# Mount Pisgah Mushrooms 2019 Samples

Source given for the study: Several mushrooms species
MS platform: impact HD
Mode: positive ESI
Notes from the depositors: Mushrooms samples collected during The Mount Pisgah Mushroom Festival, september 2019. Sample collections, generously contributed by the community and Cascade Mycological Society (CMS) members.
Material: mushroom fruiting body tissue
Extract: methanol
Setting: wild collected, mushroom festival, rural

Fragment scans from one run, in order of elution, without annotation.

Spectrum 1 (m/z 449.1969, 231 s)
69.0027 441
70.0066 39
87.0155 550
88.0186 37
105.0286 167
131.0471 41
155.0488 999
156.0518 95
173.0611 453
174.0650 51
191.0729 183
241.0919 45
259.1044 79
277.1147 28

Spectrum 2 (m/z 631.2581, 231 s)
113.0346 25
131.0468 19
183.0437 18
195.0450 63
213.0565 52
269.0869 111
281.0882 122
299.0987 103
313.1148 53
339.1319 75
355.1274 240
356.1306 44
367.1283 40
385.1403 156
386.1422 34
441.1677 207
442.1729 39
471.1798 86
472.1817 27
527.2076 134
528.2108 32
631.2567 999

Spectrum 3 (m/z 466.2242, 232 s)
69.0028 199
87.0153 161
105.0284 54
155.0493 504
156.0518 59
173.0610 229
174.0644 33
191.0726 85
195.0452 525
211.0409 97
213.0562 321
241.0931 61
259.1041 86
277.1168 39
281.0869 999
282.0889 21
297.0841 122
299.0981 455
367.1284 476
383.1244 62
385.1382 304

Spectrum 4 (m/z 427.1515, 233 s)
169.0269 114
195.0449 480
196.0489 45
255.0700 617
256.0739 72
281.0873 855
282.0911 117
283.0932 18
341.1115 470
342.1152 80
367.1281 367
368.1322 62
427.1516 999

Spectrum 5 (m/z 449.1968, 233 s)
69.0028 514
87.0157 458
104.9657 126
105.0281 171
124.9657 69
133.0103 70
142.0166 82
155.0488 999
156.0522 142
173.0617 480
191.0108 453
191.0735 153
209.0224 77
217.0281 110
229.0221 98
235.0418 90
247.0362 119
259.1036 100
277.0534 209
289.0477 80
315.0640 65
363.0940 97

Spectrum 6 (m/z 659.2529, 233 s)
155.0490 91
195.0434 35
229.0530 33
281.0874 168
297.0833 79
299.0990 40
315.0641 44
315.0938 96
367.1285 160
383.1246 150
385.1397 43
401.1347 135
443.1172 30
453.1676 100
469.1643 122
487.1733 108
488.1784 33
501.1623 38
555.2041 89
556.2012 35
573.2134 99
659.2534 999

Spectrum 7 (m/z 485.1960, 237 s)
124.0042 205
133.0104 607
142.0158 995
160.9890 198
167.0279 309
176.0334 522
195.0447 349
210.0480 565
227.0719 201
229.0242 440
244.0638 321
247.0347 651
265.0473 216
281.0865 652
287.0836 176
295.1039 302
313.1154 428
315.0641 377
333.0750 408
367.1301 196
399.1580 237
485.1981 999

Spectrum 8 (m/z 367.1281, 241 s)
124.9676 48
133.0100 45
142.0162 52
142.9788 58
160.9917 58
176.0322 31
179.0035 31
195.0452 458
196.0477 23
217.0215 31
229.0232 81
229.0569 25
247.0346 97
259.0382 22
265.0457 34
281.0875 636
282.0898 67
285.0530 48
303.0641 32
315.0645 39
333.0771 31
367.1282 999

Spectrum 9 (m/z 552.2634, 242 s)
69.0026 155
87.0156 110
105.0285 37
155.0490 934
156.0527 108
173.0612 304
174.0646 39
191.0728 79
195.0448 386
213.0566 206
241.0924 111
247.0342 34
259.1038 166
277.1153 56
281.0874 999
299.0987 556
315.0637 40
345.1443 60
367.1283 741
385.1400 472
453.1691 405
471.1798 331

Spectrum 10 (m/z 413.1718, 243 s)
127.0128 25
195.0450 163
196.0491 17
213.0566 416
214.0605 37
223.0781 617
224.0810 73
299.0987 364
300.1021 50
309.1200 779
310.1233 127
311.1255 17
413.1716 999

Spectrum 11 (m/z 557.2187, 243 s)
195.0450 219
196.0488 21
213.0569 115
214.0597 12
281.0874 526
282.0910 74
299.0991 298
300.1021 45
367.1287 410
368.1318 79
369.1336 12
385.1398 239
386.1434 49
453.1690 206
454.1718 51
471.1801 183
472.1835 45
557.2191 999

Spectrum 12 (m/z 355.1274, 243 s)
169.0272 206
195.0446 134
209.0614 860
210.0647 59
255.0700 519
256.0732 40
295.1035 819
296.1071 89
355.1276 999

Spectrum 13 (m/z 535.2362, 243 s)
69.0027 317
87.0158 180
105.0281 49
131.0466 21
155.0490 999
156.0523 109
173.0610 329
174.0646 38
191.0728 82
241.0924 91
259.1041 111
277.1161 45
345.1455 22

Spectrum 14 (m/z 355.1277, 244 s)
169.0273 219
195.0451 168
209.0615 898
210.0649 56
255.0699 544
256.0735 27
295.1034 899
296.1067 71
355.1275 999

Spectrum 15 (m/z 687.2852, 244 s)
195.0446 70
209.0616 63
255.0709 45
257.0860 59
281.0877 203
282.0902 26
295.1035 62
343.1278 118
355.1280 626
356.1310 118
367.1285 221
368.1309 41
429.1680 143
430.1728 28
453.1685 173
454.1734 42
515.2077 97
516.2111 23
539.2083 103
540.2117 23
601.2446 72
687.2851 999

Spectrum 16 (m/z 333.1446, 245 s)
69.0026 999
101.0329 330
142.0166 62
155.0490 237
171.0236 90
199.0212 415
199.0948 81
200.0279 74
237.0747 76
241.1802 62
247.0603 122
261.0770 143
265.0718 216
271.0630 87
275.0602 57
289.0736 349
293.0692 634
294.0712 75
299.0590 60
302.0485 107
317.0707 252
318.0759 59

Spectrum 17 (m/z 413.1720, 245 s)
105.0423 24
176.0333 16
195.0456 111
196.0480 16
209.0621 22
213.0561 330
214.0602 33
223.0779 509
224.0819 66
295.1027 24
299.0995 305
300.1027 19
309.1203 757
310.1252 109
311.1259 20
411.2684 16
413.1714 999

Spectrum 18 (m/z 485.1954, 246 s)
195.0450 185
196.0483 20
209.0615 227
210.0656 24
213.0568 200
214.0601 15
281.0871 146
282.0918 22
295.1038 628
296.1074 99
297.1091 13
299.0991 437
300.1019 62
381.1449 389
382.1476 78
383.1501 14
385.1396 172
386.1430 36
485.1956 999

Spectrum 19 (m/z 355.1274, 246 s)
93.0451 52
109.0739 47
133.0794 50
135.0960 56
145.0302 54
145.0791 68
147.0943 92
149.0480 52
163.0925 51
165.1100 46
169.0282 244
170.0308 50
173.1132 51
195.0477 79
205.1400 47
209.0618 999
210.0659 76
255.0692 492
256.0721 57
295.1036 807
353.2213 223
355.1262 804

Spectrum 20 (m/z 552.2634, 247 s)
69.0029 130
87.0159 60
88.0838 84
155.0490 650
156.0517 75
173.0614 210
195.0449 439
211.0410 147
213.0569 123
241.0921 72
259.1036 130
281.0876 999
297.0832 319
299.0995 270
367.1285 740
368.1300 59
383.1236 208
385.1404 212
453.1691 380
469.1641 142
471.1797 190
485.1959 176

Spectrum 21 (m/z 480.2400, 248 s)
69.0027 231
87.0155 153
101.0331 129
119.0454 107
155.0490 647
156.0522 67
173.0609 238
174.0352 23
187.0780 56
195.0449 322
205.0896 95
209.0616 393
213.0569 346
241.0921 49
251.0715 43
259.1037 60
281.0867 256
291.1318 33
295.1037 999
299.0988 659
381.1445 619
385.1401 264

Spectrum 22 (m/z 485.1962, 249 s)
127.0123 18
195.0450 260
196.0481 25
209.0618 318
210.0652 35
213.0572 259
214.0612 23
281.0877 179
282.0915 23
295.1040 729
296.1072 119
297.1091 16
299.0988 539
300.1029 81
381.1448 443
382.1481 88
385.1397 191
386.1445 42
485.1957 999

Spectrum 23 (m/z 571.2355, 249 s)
195.0449 142
209.0616 93
213.0570 88
227.0736 48
281.0876 286
282.0911 41
295.1042 289
296.1074 49
299.0993 146
313.1156 173
367.1284 158
368.1319 30
381.1450 267
382.1487 58
385.1405 71
399.1556 172
400.1598 33
467.1848 180
468.1875 43
485.1960 147
486.1988 40
571.2354 999

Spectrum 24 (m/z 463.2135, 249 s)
69.0028 513
87.0157 340
101.0330 208
105.0294 47
105.0430 42
119.0458 233
131.0490 37
145.0127 29
155.0492 999
156.0520 88
159.0975 30
163.0256 30
173.0617 322
174.0658 45
187.0785 52
191.0743 55
205.0902 54
221.0149 27
229.1305 28
241.0951 62
259.1042 82
270.1796 23

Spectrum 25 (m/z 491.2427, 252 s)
69.0075 752
70.0118 44
87.0222 86
129.0399 173
155.0597 999
156.0632 89
173.0728 73
215.0892 49

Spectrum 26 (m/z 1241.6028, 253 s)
69.0052 50
155.0551 999
156.0586 85
173.0680 234
191.0806 65
241.1018 350
242.1059 43
259.1142 373
260.1177 48
277.1265 125
327.1469 103
345.1589 375
346.1622 66
363.1711 119
431.2023 160
432.2059 35
449.2147 106
517.2454 68
535.2572 99
536.2604 27
603.2873 26
621.2994 68

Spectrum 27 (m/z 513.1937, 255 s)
169.0277 60
195.0462 351
196.0492 33
255.0715 329
256.0743 37
281.0888 820
282.0919 132
283.0952 18
341.1132 369
342.1176 60
367.1307 479
368.1339 97
369.1371 19
427.1547 249
428.1565 45
453.1711 220
454.1740 52
513.1938 999

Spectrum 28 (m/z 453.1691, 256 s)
195.0452 450
196.0487 50
281.0876 999
282.0913 153
283.0934 21
367.1291 511
368.1322 110
453.1689 510

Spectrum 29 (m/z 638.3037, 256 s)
69.0028 125
87.0160 57
155.0493 999
156.0527 99
173.0614 230
191.0736 55
195.0453 251
213.0573 117
241.0927 182
259.1047 180
277.1166 52
281.0882 789
299.0996 300
330.1052 54
345.1461 106
367.1292 806
385.1403 505
401.1057 42
453.1696 561
471.1805 336
539.2090 348
557.2197 283

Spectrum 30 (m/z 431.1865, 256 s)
69.0027 999
70.0067 62
87.0157 153
109.0777 24
142.0175 27
149.1135 25
155.0494 463
156.0528 39
163.1287 24
173.0610 28
173.1128 21
195.0487 25
281.0876 24
282.0923 33
283.0946 24
335.2512 24
361.3053 40
428.1632 36
429.1607 27
